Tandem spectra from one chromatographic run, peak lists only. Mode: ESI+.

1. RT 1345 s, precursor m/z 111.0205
(97.0100, 100%)  (88.0048, 63%)  (111.0208, 49%)  (78.9950, 37%)
(106.0148, 23%)  (55.0552, 14%)  (92.0125, 10%)  (69.0706, 7%)
(69.9349, 7%)

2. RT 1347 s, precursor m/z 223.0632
(223.0636, 100%)  (52.4199, 26%)  (93.6175, 26%)  (60.5075, 25%)
(63.5650, 23%)  (82.5160, 23%)  (59.5793, 21%)  (67.1461, 21%)

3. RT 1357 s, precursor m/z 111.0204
(97.0099, 100%)  (88.0046, 44%)  (111.0210, 43%)  (78.9950, 30%)
(55.0552, 6%)  (69.0706, 6%)  (106.0151, 6%)  (67.8918, 5%)
(62.9780, 4%)

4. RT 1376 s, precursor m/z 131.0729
(131.0729, 100%)  (125.9609, 18%)  (71.9301, 8%)  (97.0095, 8%)
(107.9506, 4%)  (80.9319, 4%)  (72.9375, 3%)  (89.9066, 3%)
(88.0046, 3%)  (72.0033, 2%)

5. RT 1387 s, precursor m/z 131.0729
(131.0729, 100%)  (125.9610, 29%)  (97.0093, 11%)  (88.0047, 8%)
(71.9298, 8%)  (87.0045, 8%)  (107.9509, 5%)  (90.9480, 4%)
(96.0096, 4%)  (104.8715, 3%)  (93.0021, 3%)

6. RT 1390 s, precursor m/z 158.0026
(102.0916, 100%)  (125.0025, 65%)  (97.0079, 29%)  (57.0707, 27%)
(106.9921, 11%)  (116.1076, 4%)  (55.9904, 2%)

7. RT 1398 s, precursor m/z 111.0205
(97.0098, 100%)  (88.0046, 35%)  (111.0208, 27%)  (78.9949, 25%)
(106.0149, 13%)  (87.0044, 6%)  (55.0551, 6%)  (69.0707, 5%)
(106.0041, 4%)  (78.9055, 4%)

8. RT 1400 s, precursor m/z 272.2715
(241.2350, 100%)  (255.2503, 13%)  (240.2314, 9%)  (184.1775, 4%)
(72.0815, 3%)  (57.0708, 3%)

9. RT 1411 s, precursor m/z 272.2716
(241.2349, 100%)  (255.2505, 13%)  (240.2316, 9%)  (184.1773, 3%)
(72.0814, 3%)  (57.0708, 2%)

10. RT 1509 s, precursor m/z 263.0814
(263.0806, 100%)  (235.0853, 10%)  (170.1823, 8%)  (101.1297, 7%)
(74.9677, 6%)

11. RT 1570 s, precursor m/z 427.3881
(324.3252, 100%)  (427.3891, 12%)  (92.0125, 11%)  (360.2256, 10%)
(347.7943, 8%)  (103.9830, 8%)  (107.8771, 7%)  (63.0560, 7%)

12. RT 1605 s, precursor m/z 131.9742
(90.9037, 100%)  (86.0970, 59%)  (97.0099, 47%)  (121.9660, 42%)
(62.9298, 30%)  (122.0193, 29%)  (98.0076, 23%)  (100.0248, 21%)
(126.9246, 19%)  (99.0037, 18%)  (108.9143, 17%)  (118.0349, 15%)
(88.0047, 14%)  (115.9640, 10%)  (107.0131, 8%)  (109.9811, 7%)
(90.9480, 6%)  (86.9732, 6%)

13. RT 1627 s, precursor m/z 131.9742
(90.9037, 100%)  (86.0970, 63%)  (97.0098, 38%)  (62.9299, 37%)
(122.0194, 35%)  (121.9659, 33%)  (126.9244, 26%)  (99.0037, 19%)
(100.0248, 18%)  (108.9143, 18%)  (88.0048, 15%)  (98.0077, 15%)
(118.0352, 14%)  (106.0152, 12%)  (89.0030, 8%)  (72.0818, 7%)
(108.9646, 6%)  (115.9647, 6%)

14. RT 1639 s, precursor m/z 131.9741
(90.9037, 100%)  (86.0969, 66%)  (122.0193, 48%)  (62.9299, 36%)
(121.9658, 31%)  (126.9244, 26%)  (97.0093, 22%)  (100.0247, 20%)
(108.9138, 20%)  (99.0038, 15%)  (92.0134, 9%)  (88.0050, 9%)
(118.0348, 7%)

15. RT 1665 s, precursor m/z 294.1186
(135.9884, 100%)  (181.9937, 85%)  (163.9832, 17%)  (57.0707, 15%)
(71.0863, 12%)  (136.9721, 10%)  (150.1159, 6%)  (170.1887, 6%)
(176.8661, 5%)  (78.8722, 5%)

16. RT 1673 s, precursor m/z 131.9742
(90.9037, 100%)  (86.0970, 66%)  (121.9664, 42%)  (62.9298, 40%)
(122.0192, 30%)  (126.9243, 25%)  (97.0099, 21%)  (100.0246, 19%)
(108.9143, 16%)  (99.0036, 15%)  (88.0047, 14%)  (118.0348, 13%)
(98.0078, 8%)  (55.9353, 6%)  (103.9556, 6%)  (60.0452, 6%)
(102.9111, 5%)

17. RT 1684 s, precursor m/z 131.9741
(90.9037, 100%)  (121.9659, 43%)  (86.0972, 38%)  (126.9246, 31%)
(62.9299, 28%)  (122.0192, 25%)  (108.9141, 23%)  (99.0037, 15%)
(97.0097, 15%)  (100.0245, 11%)  (118.0351, 8%)  (58.9550, 4%)

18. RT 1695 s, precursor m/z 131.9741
(90.9037, 100%)  (86.0969, 49%)  (62.9298, 45%)  (121.9660, 44%)
(126.9242, 23%)  (122.0192, 22%)  (97.0096, 21%)  (99.0038, 19%)
(118.0351, 18%)  (108.9142, 17%)  (100.0248, 16%)  (88.0046, 15%)
(98.0078, 11%)  (89.0024, 10%)  (60.0454, 9%)  (55.9352, 5%)
(72.9379, 5%)

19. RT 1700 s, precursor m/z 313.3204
(268.2630, 100%)  (313.3191, 52%)  (92.0116, 11%)  (286.8167, 7%)
(58.0079, 6%)

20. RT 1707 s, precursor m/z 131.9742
(90.9038, 100%)  (121.9664, 38%)  (62.9299, 37%)  (86.0969, 33%)
(97.0099, 29%)  (108.9138, 28%)  (122.0195, 27%)  (126.9239, 22%)
(100.0248, 18%)  (88.0048, 14%)  (118.0351, 12%)  (99.0036, 10%)
(98.0073, 9%)  (106.0151, 8%)  (89.0023, 7%)  (55.0821, 3%)

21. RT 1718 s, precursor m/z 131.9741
(90.9037, 100%)  (86.0970, 36%)  (121.9660, 31%)  (62.9300, 28%)
(126.9241, 26%)  (122.0191, 23%)  (108.9141, 20%)  (97.0098, 17%)
(100.0248, 12%)  (99.0035, 10%)  (118.0353, 9%)  (88.0049, 9%)
(90.9483, 6%)  (98.0077, 5%)  (92.0115, 4%)

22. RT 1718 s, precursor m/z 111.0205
(97.0098, 100%)  (88.0046, 52%)  (111.0205, 26%)  (106.0149, 16%)
(78.9950, 16%)  (69.0706, 8%)  (87.0046, 7%)  (55.0550, 6%)
(97.1118, 3%)

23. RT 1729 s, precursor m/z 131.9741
(90.9037, 100%)  (86.0970, 37%)  (62.9299, 36%)  (121.9662, 28%)
(126.9244, 25%)  (97.0097, 21%)  (108.9142, 20%)  (122.0193, 16%)
(88.0046, 13%)  (100.0246, 11%)  (99.0036, 10%)  (118.0348, 8%)
(98.0077, 8%)  (131.9738, 6%)  (89.0026, 6%)  (108.9581, 5%)
(55.9351, 4%)

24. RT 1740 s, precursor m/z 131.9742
(90.9037, 100%)  (86.0970, 36%)  (126.9243, 32%)  (97.0098, 31%)
(121.9661, 30%)  (62.9298, 29%)  (108.9140, 22%)  (98.0077, 20%)
(122.0193, 14%)  (100.0247, 13%)  (88.0048, 11%)  (106.0151, 9%)
(99.0036, 8%)  (118.0352, 7%)  (89.0023, 6%)  (115.9641, 5%)
(113.9633, 3%)  (66.0797, 3%)

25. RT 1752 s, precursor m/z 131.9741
(90.9037, 100%)  (121.9661, 43%)  (86.0970, 42%)  (62.9299, 32%)
(97.0097, 25%)  (126.9243, 25%)  (108.9140, 19%)  (122.0193, 18%)
(88.0048, 16%)  (100.0248, 13%)  (99.0038, 11%)  (98.0077, 10%)
(118.0350, 9%)  (90.9482, 9%)  (106.0151, 7%)  (103.9566, 4%)
(57.0687, 4%)  (51.0425, 3%)

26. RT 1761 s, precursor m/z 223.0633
(223.0624, 100%)  (149.0224, 23%)  (139.8664, 19%)  (160.9662, 17%)

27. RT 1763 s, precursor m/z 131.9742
(90.9037, 100%)  (121.9663, 36%)  (86.0970, 34%)  (62.9299, 29%)
(108.9141, 25%)  (126.9242, 23%)  (122.0191, 19%)  (88.0046, 16%)
(97.0099, 15%)  (100.0247, 11%)  (98.0077, 10%)  (118.0351, 10%)
(99.0036, 10%)  (90.9479, 7%)  (115.9643, 5%)  (107.0128, 5%)
(55.9352, 4%)  (92.0113, 4%)

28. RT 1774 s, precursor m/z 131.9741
(90.9037, 100%)  (97.0098, 36%)  (62.9299, 28%)  (121.9660, 27%)
(86.0969, 26%)  (126.9242, 23%)  (98.0075, 23%)  (108.9141, 18%)
(88.0048, 13%)  (89.0024, 13%)  (106.0149, 10%)  (122.0191, 9%)
(100.0248, 9%)  (118.0350, 9%)  (107.0128, 8%)  (99.0036, 7%)
(72.9379, 4%)  (115.9644, 4%)

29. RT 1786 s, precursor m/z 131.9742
(90.9037, 100%)  (121.9660, 22%)  (86.0970, 20%)  (62.9298, 18%)
(108.9140, 18%)  (126.9242, 18%)  (97.0099, 13%)  (122.0193, 8%)
(98.0076, 7%)  (100.0248, 6%)  (88.0048, 6%)  (89.0025, 5%)
(131.9747, 3%)  (92.0124, 3%)  (72.9377, 3%)  (118.0350, 3%)
(108.9584, 3%)  (99.0038, 2%)

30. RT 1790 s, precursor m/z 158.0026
(125.0025, 100%)  (102.0915, 59%)  (97.0079, 31%)  (57.0707, 24%)
(92.0132, 20%)  (106.9919, 18%)  (127.8666, 13%)

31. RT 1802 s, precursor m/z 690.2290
(391.0352, 100%)  (89.0602, 89%)  (673.2014, 65%)  (133.0857, 34%)
(435.0631, 22%)  (479.0863, 16%)  (690.2306, 13%)  (409.0453, 12%)
(177.1119, 10%)  (680.9724, 9%)  (92.0136, 6%)  (340.3703, 6%)
(320.1318, 5%)  (73.0656, 4%)

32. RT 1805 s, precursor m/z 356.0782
(179.0335, 100%)  (180.0369, 73%)  (356.0781, 55%)  (197.0442, 42%)
(300.0939, 35%)  (198.0475, 31%)  (299.0898, 10%)  (161.0645, 9%)
(139.0513, 8%)  (346.0745, 7%)  (152.0586, 6%)  (163.0276, 5%)
(174.0722, 4%)  (207.0535, 4%)  (126.0436, 3%)  (233.0695, 3%)
(119.0013, 2%)  (181.0372, 2%)

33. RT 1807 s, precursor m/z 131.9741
(90.9037, 100%)  (121.9662, 36%)  (86.0969, 27%)  (126.9243, 26%)
(62.9298, 25%)  (97.0100, 24%)  (108.9143, 17%)  (98.0076, 9%)
(122.0192, 8%)  (100.0248, 7%)  (88.0049, 6%)  (118.0350, 6%)
(89.0026, 5%)  (99.0034, 5%)  (115.9638, 4%)  (90.9483, 4%)
(94.0759, 3%)  (100.0137, 3%)

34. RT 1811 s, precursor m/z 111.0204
(97.0098, 100%)  (88.0047, 47%)  (106.0150, 20%)  (111.0209, 12%)
(87.0046, 7%)  (78.9949, 7%)  (55.0551, 4%)  (69.0706, 4%)
(96.0095, 3%)  (78.9994, 3%)  (69.9343, 3%)

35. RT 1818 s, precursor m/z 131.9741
(90.9037, 100%)  (97.0099, 44%)  (121.9662, 31%)  (62.9299, 27%)
(126.9243, 24%)  (86.0970, 22%)  (98.0075, 19%)  (108.9140, 18%)
(100.0246, 11%)  (122.0198, 11%)  (118.0350, 10%)  (88.0047, 9%)
(106.0151, 8%)  (89.0023, 6%)  (115.9643, 5%)  (107.0127, 4%)
(90.9482, 4%)  (99.0037, 4%)

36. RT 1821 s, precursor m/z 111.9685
(98.0076, 100%)  (89.0024, 56%)  (70.9426, 41%)  (88.9528, 41%)
(106.9631, 31%)  (107.0129, 25%)  (97.0097, 10%)  (111.9687, 8%)
(74.9248, 3%)  (88.0050, 3%)  (52.9250, 3%)

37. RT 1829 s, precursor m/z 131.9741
(90.9037, 100%)  (97.0099, 40%)  (121.9662, 33%)  (62.9299, 29%)
(126.9243, 29%)  (86.0969, 27%)  (108.9139, 21%)  (88.0047, 20%)
(98.0077, 19%)  (100.0247, 10%)  (122.0195, 9%)  (106.0151, 8%)
(115.9642, 8%)  (118.0350, 8%)  (89.0024, 7%)  (99.0036, 6%)
(131.9745, 5%)  (90.9482, 5%)

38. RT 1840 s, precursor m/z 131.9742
(90.9037, 100%)  (97.0098, 38%)  (121.9661, 31%)  (126.9243, 27%)
(62.9299, 24%)  (86.0968, 23%)  (98.0077, 22%)  (108.9139, 15%)
(88.0047, 11%)  (122.0193, 9%)  (106.0150, 8%)  (100.0247, 8%)
(115.9643, 5%)  (118.0350, 4%)  (107.0127, 4%)  (90.9481, 4%)
(99.0037, 4%)  (89.0028, 3%)

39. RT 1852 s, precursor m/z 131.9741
(90.9036, 100%)  (97.0099, 43%)  (121.9662, 36%)  (62.9299, 31%)
(126.9244, 27%)  (86.0970, 26%)  (98.0076, 22%)  (88.0048, 21%)
(108.9139, 20%)  (89.0024, 11%)  (122.0194, 10%)  (118.0353, 7%)
(100.0247, 7%)  (106.0152, 5%)  (107.0127, 5%)  (99.0035, 5%)
(90.9481, 5%)  (115.9646, 5%)

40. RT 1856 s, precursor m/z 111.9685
(98.0076, 100%)  (89.0025, 51%)  (88.9529, 46%)  (70.9425, 39%)
(106.9632, 34%)  (107.0127, 20%)  (97.0100, 11%)  (88.0049, 8%)
(111.9685, 7%)  (99.0787, 3%)

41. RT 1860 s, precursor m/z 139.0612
(116.9720, 100%)  (139.0612, 81%)  (69.0455, 75%)  (115.9642, 23%)
(57.9356, 21%)  (111.0668, 8%)  (93.0705, 5%)  (121.0508, 4%)
(121.0398, 4%)  (112.0509, 4%)  (121.1013, 4%)  (97.0651, 4%)
(133.9747, 3%)

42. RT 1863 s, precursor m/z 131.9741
(90.9037, 100%)  (97.0099, 56%)  (121.9663, 37%)  (62.9299, 35%)
(86.0970, 32%)  (98.0078, 23%)  (126.9243, 22%)  (108.9144, 19%)
(88.0049, 14%)  (106.0151, 12%)  (89.0025, 11%)  (100.0249, 7%)
(118.0351, 7%)  (122.0194, 6%)  (115.9642, 6%)  (72.9378, 6%)
(117.9595, 6%)  (99.0040, 5%)

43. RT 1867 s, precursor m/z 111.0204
(97.0099, 100%)  (88.0047, 47%)  (106.0150, 20%)  (111.0207, 11%)
(78.9950, 8%)  (87.0046, 7%)  (96.0098, 4%)  (69.9344, 3%)
(69.0706, 3%)  (78.9994, 2%)  (55.0551, 2%)

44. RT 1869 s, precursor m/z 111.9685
(98.0075, 100%)  (89.0024, 48%)  (70.9426, 42%)  (88.9529, 42%)
(106.9632, 31%)  (107.0128, 19%)  (97.0094, 8%)  (111.9686, 7%)
(88.0048, 7%)  (107.0009, 4%)  (62.0869, 3%)  (66.0676, 3%)

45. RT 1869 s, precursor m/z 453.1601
(373.2027, 100%)  (347.1876, 17%)  (179.0002, 16%)  (303.1613, 12%)
(205.0165, 11%)  (453.1587, 10%)  (201.7999, 6%)  (134.9739, 6%)
(116.9634, 5%)  (100.9264, 5%)  (60.9948, 4%)  (66.0635, 4%)

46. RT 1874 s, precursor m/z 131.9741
(90.9036, 100%)  (97.0098, 44%)  (121.9661, 40%)  (62.9298, 30%)
(86.0970, 29%)  (126.9243, 23%)  (98.0073, 19%)  (88.0047, 17%)
(108.9140, 17%)  (106.0153, 11%)  (89.0023, 9%)  (100.0246, 8%)
(118.0351, 7%)  (122.0194, 7%)  (107.0128, 6%)  (115.9640, 4%)
(90.9482, 4%)  (116.9720, 4%)

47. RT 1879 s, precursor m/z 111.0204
(97.0098, 100%)  (88.0047, 52%)  (106.0150, 17%)  (111.0207, 8%)
(78.9949, 5%)  (87.0044, 5%)  (69.0706, 3%)  (78.9996, 3%)
(96.0096, 2%)

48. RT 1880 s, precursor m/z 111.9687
(98.0076, 100%)  (89.0024, 46%)  (88.9528, 40%)  (70.9425, 35%)
(106.9632, 27%)  (107.0127, 22%)  (97.0098, 9%)  (111.9684, 7%)
(88.0046, 5%)  (70.9924, 3%)  (53.9399, 3%)  (100.8713, 3%)

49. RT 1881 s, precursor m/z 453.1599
(373.2026, 100%)  (303.1615, 17%)  (347.1868, 15%)  (205.0158, 14%)
(453.1574, 13%)  (179.0004, 13%)  (92.0115, 9%)  (134.9738, 6%)
(57.0074, 6%)

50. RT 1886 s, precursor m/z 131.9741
(90.9037, 100%)  (97.0099, 47%)  (121.9663, 34%)  (62.9298, 32%)
(86.0969, 25%)  (126.9242, 24%)  (98.0076, 23%)  (108.9139, 19%)
(106.0151, 14%)  (88.0046, 14%)  (89.0023, 10%)  (122.0194, 8%)
(100.0246, 6%)  (118.0352, 6%)  (107.0127, 6%)  (131.9746, 4%)
(113.9636, 4%)  (115.9639, 4%)

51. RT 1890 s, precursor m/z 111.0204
(97.0098, 100%)  (88.0047, 55%)  (106.0150, 18%)  (111.0207, 6%)
(87.0044, 6%)  (78.9949, 6%)  (69.0705, 3%)  (96.0096, 2%)

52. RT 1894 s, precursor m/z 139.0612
(116.9719, 100%)  (139.0611, 59%)  (69.0454, 51%)  (115.9641, 26%)
(57.9356, 25%)  (111.0666, 9%)  (98.9617, 5%)  (112.0506, 4%)
(113.9637, 3%)  (121.0512, 3%)  (72.9378, 2%)  (93.0703, 2%)

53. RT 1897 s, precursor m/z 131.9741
(90.9038, 100%)  (97.0099, 61%)  (62.9299, 41%)  (121.9661, 38%)
(98.0075, 31%)  (86.0970, 31%)  (126.9244, 25%)  (88.0044, 19%)
(108.9141, 18%)  (106.0151, 15%)  (89.0024, 10%)  (107.0129, 10%)
(122.0195, 9%)  (100.0246, 8%)  (118.0352, 8%)  (115.9641, 6%)
(90.9481, 5%)  (108.9590, 5%)

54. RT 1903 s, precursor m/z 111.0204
(97.0099, 100%)  (88.0047, 52%)  (106.0151, 16%)  (111.0207, 12%)
(87.0045, 8%)  (78.9950, 8%)  (69.9343, 3%)  (69.0706, 3%)
(78.9996, 3%)  (55.0551, 3%)  (96.0098, 3%)

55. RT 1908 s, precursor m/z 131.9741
(90.9037, 100%)  (97.0099, 57%)  (62.9299, 43%)  (121.9662, 40%)
(86.0970, 36%)  (98.0077, 34%)  (126.9243, 24%)  (88.0047, 21%)
(108.9140, 21%)  (106.0150, 17%)  (89.0024, 13%)  (100.0248, 13%)
(118.0352, 11%)  (122.0193, 7%)  (107.0126, 6%)  (115.9645, 6%)
(131.9742, 6%)  (117.9596, 5%)

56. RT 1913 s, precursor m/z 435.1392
(412.1224, 100%)  (407.1182, 78%)  (430.1340, 73%)  (389.1077, 25%)
(369.0800, 9%)  (367.0674, 8%)  (297.0726, 8%)  (277.0598, 8%)
(107.9730, 8%)  (91.0547, 7%)  (98.9379, 6%)  (72.9378, 6%)

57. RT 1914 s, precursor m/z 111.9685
(98.0076, 100%)  (89.0024, 46%)  (88.9529, 39%)  (70.9426, 32%)
(106.9631, 29%)  (107.0127, 17%)  (97.0098, 8%)  (111.9686, 6%)
(88.0046, 4%)

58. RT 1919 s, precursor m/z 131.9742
(90.9037, 100%)  (97.0098, 59%)  (121.9662, 45%)  (62.9299, 35%)
(98.0076, 32%)  (86.0970, 31%)  (126.9241, 25%)  (108.9140, 23%)
(88.0046, 20%)  (106.0148, 15%)  (107.0128, 10%)  (115.9644, 9%)
(100.0245, 8%)  (113.9637, 7%)  (122.0198, 6%)  (90.9482, 6%)
(118.0350, 6%)  (89.0025, 5%)

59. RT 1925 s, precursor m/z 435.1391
(412.1223, 100%)  (407.1180, 74%)  (430.1345, 67%)  (389.1080, 31%)
(91.0546, 26%)  (369.0804, 17%)  (367.0682, 9%)  (145.1006, 9%)
(394.1161, 8%)  (170.1829, 8%)  (209.0275, 8%)  (189.0362, 8%)
(180.9952, 8%)  (161.8257, 7%)  (80.1154, 7%)  (75.8833, 7%)
(266.9429, 7%)  (215.1043, 7%)

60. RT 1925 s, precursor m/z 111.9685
(98.0076, 100%)  (89.0024, 45%)  (70.9425, 38%)  (88.9528, 33%)
(106.9632, 25%)  (107.0127, 23%)  (97.0098, 11%)  (111.9685, 7%)
(106.0153, 3%)  (88.0049, 3%)  (59.9309, 2%)  (52.0258, 2%)

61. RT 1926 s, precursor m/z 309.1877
(111.0265, 100%)  (309.1856, 37%)  (239.1095, 36%)  (97.0111, 12%)
(291.1753, 12%)  (55.0550, 8%)  (240.0748, 7%)  (86.9091, 7%)
(162.0933, 7%)  (116.1186, 7%)  (89.9371, 6%)  (52.0467, 6%)

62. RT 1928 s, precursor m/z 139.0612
(116.9720, 100%)  (139.0611, 71%)  (69.0455, 55%)  (115.9642, 22%)
(57.9357, 22%)  (111.0664, 7%)  (121.0509, 4%)  (133.9747, 4%)
(98.9615, 3%)  (112.0507, 3%)  (90.9484, 3%)  (131.9746, 2%)
(121.0401, 2%)

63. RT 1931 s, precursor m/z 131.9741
(90.9036, 100%)  (97.0098, 51%)  (121.9661, 45%)  (62.9298, 41%)
(88.0046, 30%)  (86.0970, 28%)  (126.9242, 27%)  (108.9140, 26%)
(98.0076, 25%)  (106.0152, 11%)  (89.0024, 10%)  (115.9644, 10%)
(122.0194, 7%)  (90.9483, 7%)  (100.0248, 5%)  (113.9636, 5%)
(118.0351, 5%)  (72.9379, 4%)

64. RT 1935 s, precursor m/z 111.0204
(97.0099, 100%)  (88.0047, 47%)  (106.0150, 16%)  (87.0046, 6%)
(111.0206, 6%)  (78.9948, 5%)  (96.0097, 4%)  (69.9343, 3%)
(55.0551, 3%)

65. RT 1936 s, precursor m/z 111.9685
(98.0075, 100%)  (89.0024, 55%)  (88.9528, 49%)  (70.9425, 41%)
(106.9632, 31%)  (107.0126, 20%)  (97.0098, 9%)  (111.9685, 6%)
(106.1321, 2%)  (84.0564, 2%)

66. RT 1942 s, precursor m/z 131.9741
(90.9037, 100%)  (97.0099, 60%)  (62.9298, 39%)  (121.9661, 39%)
(98.0075, 31%)  (126.9242, 29%)  (86.0971, 24%)  (108.9143, 15%)
(106.0152, 13%)  (88.0048, 13%)  (100.0246, 11%)  (118.0349, 10%)
(89.0026, 9%)  (115.9643, 9%)  (107.0127, 7%)  (90.9479, 6%)
(122.0193, 6%)  (108.9580, 5%)

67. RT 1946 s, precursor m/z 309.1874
(167.0885, 100%)  (111.0263, 16%)  (309.1883, 15%)  (97.0109, 14%)
(273.1686, 7%)  (170.1777, 4%)  (251.9570, 4%)  (84.9997, 4%)
(95.0856, 4%)  (140.9981, 4%)

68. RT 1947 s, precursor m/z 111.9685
(98.0076, 100%)  (89.0025, 47%)  (88.9529, 36%)  (70.9425, 33%)
(106.9632, 22%)  (107.0129, 19%)  (97.0098, 8%)  (88.0048, 5%)
(111.9686, 5%)  (79.9975, 3%)  (106.0149, 2%)

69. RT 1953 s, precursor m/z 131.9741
(90.9037, 100%)  (97.0099, 68%)  (121.9661, 40%)  (62.9299, 39%)
(98.0076, 25%)  (88.0048, 24%)  (86.0969, 23%)  (126.9242, 21%)
(108.9139, 15%)  (106.0151, 14%)  (89.0023, 12%)  (100.0247, 12%)
(118.0352, 10%)  (115.9643, 9%)  (107.0127, 6%)  (122.0192, 5%)
(117.9597, 5%)  (99.0036, 3%)

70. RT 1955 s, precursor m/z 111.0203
(97.0098, 100%)  (88.0047, 52%)  (106.0150, 18%)  (87.0046, 6%)
(111.0207, 4%)  (78.9949, 3%)  (78.9997, 2%)

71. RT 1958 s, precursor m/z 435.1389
(407.1175, 100%)  (412.1234, 67%)  (369.0807, 41%)  (389.1070, 39%)
(430.1360, 33%)  (367.0661, 13%)  (269.0977, 9%)  (105.0702, 7%)
(328.9589, 7%)

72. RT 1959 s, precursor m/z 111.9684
(98.0075, 100%)  (89.0023, 47%)  (88.9528, 37%)  (70.9426, 35%)
(106.9631, 29%)  (107.0127, 20%)  (97.0098, 8%)  (111.9686, 6%)
(88.0048, 5%)  (79.9972, 3%)  (106.0153, 3%)  (93.0375, 2%)

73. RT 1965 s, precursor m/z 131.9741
(90.9036, 100%)  (97.0098, 36%)  (62.9298, 35%)  (121.9662, 32%)
(126.9242, 24%)  (86.0969, 22%)  (108.9139, 15%)  (88.0046, 14%)
(98.0074, 13%)  (89.0023, 8%)  (115.9643, 7%)  (100.0246, 6%)
(131.9742, 5%)  (118.0347, 5%)  (90.9481, 5%)  (107.0124, 4%)
(72.9378, 4%)  (106.0153, 3%)

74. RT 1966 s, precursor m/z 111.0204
(97.0098, 100%)  (88.0046, 45%)  (106.0150, 18%)  (87.0044, 8%)
(111.0207, 5%)  (96.0097, 3%)  (78.9948, 3%)  (78.9995, 3%)

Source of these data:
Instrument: Q Exactive
This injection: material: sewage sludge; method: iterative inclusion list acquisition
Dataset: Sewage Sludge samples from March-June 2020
